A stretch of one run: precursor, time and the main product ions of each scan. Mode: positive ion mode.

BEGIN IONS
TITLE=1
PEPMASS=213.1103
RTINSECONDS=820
102.089 78
111.115 69
130.085 999
170.191 193
171.188 88
174.091 104
195.087 108
199.097 85
200.104 72
213.112 588
END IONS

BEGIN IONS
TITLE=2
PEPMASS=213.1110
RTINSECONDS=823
130.086 999
131.094 133
170.187 76
172.032 47
187.122 57
211.239 47
213.112 523
END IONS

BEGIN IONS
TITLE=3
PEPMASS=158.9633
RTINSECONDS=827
90.976 999
158.962 203
END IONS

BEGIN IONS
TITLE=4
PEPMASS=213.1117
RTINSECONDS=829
84.082 93
97.104 124
102.090 83
123.111 73
130.085 944
133.945 59
144.986 83
157.078 104
170.187 263
213.112 999
END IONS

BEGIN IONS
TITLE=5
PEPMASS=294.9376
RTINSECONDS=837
90.976 999
98.919 266
125.135 128
127.032 156
142.123 188
158.962 399
177.011 170
213.111 147
261.163 197
293.136 353
END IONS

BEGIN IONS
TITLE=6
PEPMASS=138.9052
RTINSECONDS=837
80.947 999
82.941 90
121.076 135
END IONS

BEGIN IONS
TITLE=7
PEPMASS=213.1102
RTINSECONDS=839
112.120 100
130.085 999
131.085 256
170.182 89
170.203 137
173.096 100
213.110 605
END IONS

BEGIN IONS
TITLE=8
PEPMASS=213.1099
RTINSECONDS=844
112.034 79
128.107 114
130.086 678
131.087 166
132.075 45
132.089 79
154.119 68
170.193 76
173.090 95
213.111 999
END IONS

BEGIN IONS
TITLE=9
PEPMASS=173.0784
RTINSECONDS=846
87.046 113
104.990 109
116.970 33
127.114 65
133.907 46
134.097 67
149.944 43
151.942 72
167.942 56
173.078 999
END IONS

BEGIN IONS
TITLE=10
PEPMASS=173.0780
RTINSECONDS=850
85.100 66
150.976 64
167.951 64
169.952 49
173.077 999
END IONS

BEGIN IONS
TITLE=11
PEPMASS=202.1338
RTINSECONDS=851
80.946 185
82.944 324
119.077 176
120.058 527
122.054 153
132.053 116
148.093 111
157.098 148
175.003 125
202.135 999
END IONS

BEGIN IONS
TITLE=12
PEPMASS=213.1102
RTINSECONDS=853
97.101 87
121.000 56
130.085 999
153.162 90
170.152 104
170.186 240
174.101 84
195.116 80
197.086 49
213.112 836
END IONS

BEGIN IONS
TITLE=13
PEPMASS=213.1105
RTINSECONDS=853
130.085 999
131.079 111
170.153 65
170.191 78
172.952 59
175.111 107
195.134 107
196.078 72
213.111 993
END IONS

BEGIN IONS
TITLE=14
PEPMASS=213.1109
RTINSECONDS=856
99.066 78
130.086 999
131.088 67
146.107 55
149.939 44
153.159 72
169.789 75
170.191 214
172.084 108
213.112 713
END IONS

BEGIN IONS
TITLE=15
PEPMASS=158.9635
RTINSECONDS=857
82.945 90
90.976 999
123.116 112
158.961 216
END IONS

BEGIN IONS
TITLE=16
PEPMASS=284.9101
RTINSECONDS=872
80.948 999
148.930 117
177.115 117
216.928 145
224.128 109
230.890 113
239.073 113
263.884 161
283.226 113
283.281 370
END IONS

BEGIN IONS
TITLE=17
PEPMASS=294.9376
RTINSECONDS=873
90.976 463
152.068 145
156.142 150
158.960 232
159.067 130
179.107 154
184.027 125
211.144 116
226.951 999
293.172 227
END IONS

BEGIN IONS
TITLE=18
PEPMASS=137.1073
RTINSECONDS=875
80.907 132
118.066 165
121.069 108
137.105 999
END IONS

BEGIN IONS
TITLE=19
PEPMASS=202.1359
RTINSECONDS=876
120.056 999
122.062 96
130.034 99
142.157 68
161.107 68
161.967 73
162.905 85
177.956 90
178.967 87
202.132 488
END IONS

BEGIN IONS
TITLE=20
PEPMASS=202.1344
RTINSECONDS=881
120.056 777
138.970 129
141.937 156
155.975 435
156.985 126
177.958 179
177.979 116
179.977 183
196.977 123
202.135 999
END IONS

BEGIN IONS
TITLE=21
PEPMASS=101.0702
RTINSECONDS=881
79.998 65
83.086 25
89.003 77
98.004 231
101.071 999
END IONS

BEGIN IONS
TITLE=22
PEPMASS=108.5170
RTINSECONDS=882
77.998 121
87.004 999
90.902 181
96.009 439
98.014 672
106.014 293
END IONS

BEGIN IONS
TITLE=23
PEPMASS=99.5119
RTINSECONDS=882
74.937 110
79.001 59
79.995 72
85.025 61
87.004 634
87.059 74
88.005 444
96.009 308
97.009 999
98.009 144
END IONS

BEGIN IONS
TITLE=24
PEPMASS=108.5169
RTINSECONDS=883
77.998 282
82.999 175
86.007 345
87.004 999
88.004 446
95.011 537
96.009 282
97.005 181
98.013 845
105.012 521
END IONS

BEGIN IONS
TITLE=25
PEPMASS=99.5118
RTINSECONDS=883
77.045 70
77.997 121
83.996 68
87.003 480
88.005 999
88.072 123
90.946 322
96.009 969
97.008 874
98.008 262
END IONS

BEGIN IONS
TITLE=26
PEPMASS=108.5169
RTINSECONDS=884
77.980 77
82.005 135
87.004 999
88.004 86
95.014 184
95.991 101
96.008 573
98.011 279
98.948 77
105.014 484
END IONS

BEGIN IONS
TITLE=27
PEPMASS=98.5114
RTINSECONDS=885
77.002 91
79.000 98
86.006 65
87.003 999
88.004 77
88.955 52
90.945 56
95.009 162
96.007 478
97.009 623
END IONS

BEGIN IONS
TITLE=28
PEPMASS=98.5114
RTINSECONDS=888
78.000 122
86.005 178
87.003 770
88.005 75
96.009 999
97.009 154
END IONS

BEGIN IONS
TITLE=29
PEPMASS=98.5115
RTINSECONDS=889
77.998 63
86.005 73
87.004 999
96.009 964
96.060 45
97.008 98
END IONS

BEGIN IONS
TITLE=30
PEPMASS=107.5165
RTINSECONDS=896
77.999 182
86.006 999
87.001 217
92.057 259
93.020 370
95.010 168
97.951 210
98.043 224
99.945 168
101.962 175
END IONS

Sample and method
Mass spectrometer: maXis
Run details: run type: blank
Title: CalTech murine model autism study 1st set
